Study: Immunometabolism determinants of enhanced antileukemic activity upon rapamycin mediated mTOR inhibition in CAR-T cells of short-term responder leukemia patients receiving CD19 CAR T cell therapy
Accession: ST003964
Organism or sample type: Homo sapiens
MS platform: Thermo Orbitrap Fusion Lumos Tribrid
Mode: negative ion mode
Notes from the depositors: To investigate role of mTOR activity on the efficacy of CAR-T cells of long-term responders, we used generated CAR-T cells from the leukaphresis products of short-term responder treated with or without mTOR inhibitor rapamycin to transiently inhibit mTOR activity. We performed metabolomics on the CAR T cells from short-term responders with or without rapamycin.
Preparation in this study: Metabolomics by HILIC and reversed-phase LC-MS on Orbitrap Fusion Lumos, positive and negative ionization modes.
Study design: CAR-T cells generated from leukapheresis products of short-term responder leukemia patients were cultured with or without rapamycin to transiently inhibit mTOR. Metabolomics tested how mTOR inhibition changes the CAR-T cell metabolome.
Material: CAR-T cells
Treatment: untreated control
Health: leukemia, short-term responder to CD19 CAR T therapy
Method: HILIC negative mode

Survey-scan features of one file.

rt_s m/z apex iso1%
578 261.9553 4.6e4 -
578 198.9544 4.5e4 -
578 329.1525 4.2e4 -
578 225.0194 4.2e4 -
578 154.8688 4.2e4 -
578 394.0555 2.8e5 -
578 290.9688 2.7e5 15
578 299.0198 1.5e5 -
578 371.1047 1.2e5 -
578 236.1054 1.1e5 -
578 334.0344 1.0e5 -
578 239.0076 9.7e4 -
578 300.9389 7.6e4 -
578 152.8837 6.2e4 -
578 227.0162 4.7e4 -
578 72.0091 4.6e4 -
578 231.0874 4.1e4 -
579 261.0629 1.5e5 24
579 166.0720 9.7e4 -
579 301.0169 4.8e4 -
579 298.9417 4.8e4 -
579 124.9840 4.6e4 -
579 353.1394 2.3e5 21
579 285.9998 2.0e5 8
579 303.1098 8.3e4 -
579 243.0096 6.5e4 -
580 223.0337 3.7e5 10
580 323.0643 2.1e5 -
580 235.9536 1.8e5 -
580 272.8832 1.4e5 -
580 165.0196 1.3e5 -
580 263.0520 1.2e5 -
580 195.9059 1.2e5 -
580 369.1133 5.7e4 -
580 167.0820 5.2e4 -
580 339.0398 5.1e4 -
580 307.0861 4.9e4 -
580 117.9287 3.6e5 -
580 165.0684 1.7e5 -
580 341.9661 8.3e4 -
